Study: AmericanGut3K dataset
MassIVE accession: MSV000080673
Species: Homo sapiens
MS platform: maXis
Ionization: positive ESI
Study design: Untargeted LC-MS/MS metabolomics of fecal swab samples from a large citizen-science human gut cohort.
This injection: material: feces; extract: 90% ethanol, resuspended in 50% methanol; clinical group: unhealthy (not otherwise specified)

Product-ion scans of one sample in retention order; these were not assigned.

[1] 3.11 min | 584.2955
140.8298 40
140.9620 43
225.0705 43
378.1332 45
434.7594 41
525.2867 473
525.4822 41
526.2870 145
538.2416 49
564.3161 57
571.5217 41
582.2547 71
582.7641 47
584.2987 999

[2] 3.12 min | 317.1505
122.0566 80
124.0763 90
137.0733 73
150.0921 241
176.0474 195
182.0839 176
188.0699 83
195.0896 291
221.0936 73
270.0889 137
271.0945 81
299.1367 127
315.1513 151
317.1504 999

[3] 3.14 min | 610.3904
89.0594 190
133.0853 164
177.1127 105
221.1373 35
591.3588 421
592.3597 130
593.3673 36
608.3845 999
610.3904 75

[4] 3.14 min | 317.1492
144.0792 102
150.0896 139
161.0649 85
177.0775 56
177.1156 61
182.0813 122
188.1045 82
195.0897 167
218.1010 60
251.0817 79
270.0937 59
293.1444 175
315.1560 999
317.1538 286

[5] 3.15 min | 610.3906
89.0596 168
133.0854 201
177.1121 82
591.3585 412
592.3621 121
608.3851 999
610.3913 61

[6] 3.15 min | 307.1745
89.0586 908
90.0583 242
107.0706 200
133.0849 999
144.0743 498
166.0887 270
170.0028 126
175.0912 210
177.1095 494
221.1387 161
223.1150 144
264.0365 123
268.3128 144
283.1862 123

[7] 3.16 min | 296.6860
80.0552 116
89.0588 999
90.0612 114
91.0688 67
102.0680 333
111.0752 135
124.0621 67
124.0806 447
133.0845 813
151.1105 65
155.0190 80
155.1004 104
177.1107 292
236.0532 72

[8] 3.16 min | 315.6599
89.0580 98
163.0267 62
176.0502 142
182.0770 63
189.0419 81
196.0872 88
207.0551 92
218.0945 115
227.1037 75
233.0688 143
271.1323 63
277.0976 150
293.1432 246
315.6587 999

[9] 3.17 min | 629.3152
569.3161 113
570.3221 32
627.2156 30
627.3176 999
629.3157 577

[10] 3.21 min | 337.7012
89.0595 999
133.0852 317
144.0759 526
163.0282 131
166.0899 236
177.1119 170
183.0789 138
188.1047 384
207.0572 119
218.1003 205
232.1355 117
315.1534 177
315.6567 119
329.1916 184

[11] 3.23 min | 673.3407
131.0706 45
163.0343 57
227.9857 65
302.0805 44
330.1832 47
345.1169 52
388.4395 47
577.2159 46
613.3494 102
614.3504 99
615.3430 77
652.1045 46
671.3453 795
673.3431 999

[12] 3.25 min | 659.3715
657.3674 999
659.3723 111

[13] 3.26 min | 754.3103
192.0547 125
201.1195 197
268.0946 125
318.1460 213
446.1496 128
446.2262 141
485.9621 125
509.1999 128
598.1682 128
629.0894 132
695.8419 122
731.9346 135
736.3029 122
754.3209 999

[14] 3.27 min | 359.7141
89.0601 999
133.0854 569
144.0774 478
166.0898 363
177.1135 200
188.1036 331
210.1162 245
221.1407 102
232.1299 196
254.1434 164
337.1702 147
340.7183 110
351.2042 311
351.7011 141

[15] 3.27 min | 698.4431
87.0434 30
89.0594 242
133.0852 302
177.1127 101
679.4128 322
680.4170 119
696.4374 999
698.4459 105

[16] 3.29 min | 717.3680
89.0590 41
223.8852 31
260.0744 33
268.1647 37
273.0588 37
279.0963 36
299.6823 33
411.0175 33
553.2668 33
563.2062 44
657.3559 90
658.3765 35
715.3704 999
717.3663 558

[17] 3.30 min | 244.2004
110.0043 78
121.0937 70
141.0609 72
149.1312 61
180.1358 80
199.1557 66
214.1673 212
216.0731 70
217.0839 61
223.1777 226
227.0913 91
236.1947 63
237.0991 72
244.1979 999

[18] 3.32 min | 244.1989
105.0461 38
122.0604 56
124.1112 38
157.0291 57
162.0584 61
166.0638 66
171.9765 54
172.0860 57
186.0870 61
187.0561 57
198.1482 56
214.1695 246
223.1717 321
244.1988 999

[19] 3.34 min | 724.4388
87.0422 150
89.0584 894
119.0838 87
131.0805 157
133.0863 999
161.1305 100
177.1131 654
265.1687 167
271.1524 95
309.1934 135
445.1252 102
485.3039 147
561.2728 90
679.4026 92

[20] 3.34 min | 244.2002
89.0787 50
97.0296 58
113.1089 47
139.0740 58
176.1481 50
194.1256 66
206.1763 50
208.1771 53
214.1712 419
215.1736 102
223.1540 53
223.1807 197
224.1513 49
244.1995 999

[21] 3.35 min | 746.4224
133.0839 19
177.0935 19
209.0647 20
215.1134 18
276.1039 18
520.3271 18
577.3328 19
580.7111 21
639.2194 19
644.8245 19
678.5580 19
744.3104 24
744.3613 24
746.4216 999

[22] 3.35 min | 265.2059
88.0762 76
138.0843 57
178.1389 60
196.0787 57
206.1743 52
207.1675 92
215.1813 114
235.1743 164
241.0831 57
242.0842 52
244.1821 285
245.0832 58
256.2062 52
265.2031 999

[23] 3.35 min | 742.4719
87.0426 50
89.0586 145
90.0659 50
133.0871 234
177.1152 101
221.1429 34
309.1899 56
723.4330 211
724.4479 122
740.4612 999
742.4694 97

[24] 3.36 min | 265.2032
88.0765 65
112.1154 26
133.0809 26
166.1195 55
189.1641 30
190.0130 29
197.1077 28
198.1555 95
221.1640 30
235.1758 152
244.1817 334
247.1880 45
253.2009 34
265.2038 999

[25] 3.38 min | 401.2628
80.0535 277
89.0588 999
133.0863 845
144.0780 715
166.0896 616
177.1124 496
188.1027 579
210.1181 274
221.1401 368
233.0723 271
295.1460 243
384.2379 600
384.7411 462
395.2261 383

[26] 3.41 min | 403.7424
89.0601 999
133.0854 595
144.0780 322
166.0918 763
177.1129 393
188.1030 614
210.1158 591
254.1510 187
265.1584 225
369.0002 172
381.7228 183
384.2353 243
395.2263 314
395.7327 288

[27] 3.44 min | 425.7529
89.0591 999
133.0847 878
144.0792 447
166.0916 525
177.1110 499
188.1021 704
210.1173 326
221.1396 340
232.1313 322
254.1459 310
406.2473 207
417.2419 647
417.7436 285
418.2462 239

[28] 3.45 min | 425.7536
89.0599 999
131.0691 318
133.0853 914
144.0733 217
166.0886 254
177.1142 654
188.1055 843
210.1129 400
244.1730 210
265.1657 227
415.2677 250
417.2389 481
417.7447 332
418.2444 478

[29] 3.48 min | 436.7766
89.0590 793
131.0689 95
133.0856 999
144.0771 143
155.0997 107
166.0928 241
177.1119 477
188.1015 186
199.1247 303
210.1159 121
221.1398 184
243.1545 146
428.2597 135
435.2242 321

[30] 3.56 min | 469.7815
89.0600 497
102.0681 116
133.0876 999
144.0791 165
155.0977 179
164.1008 133
166.0924 188
177.1113 759
210.1173 359
221.1408 118
232.1335 135
265.1662 155
276.1577 204
461.2620 181
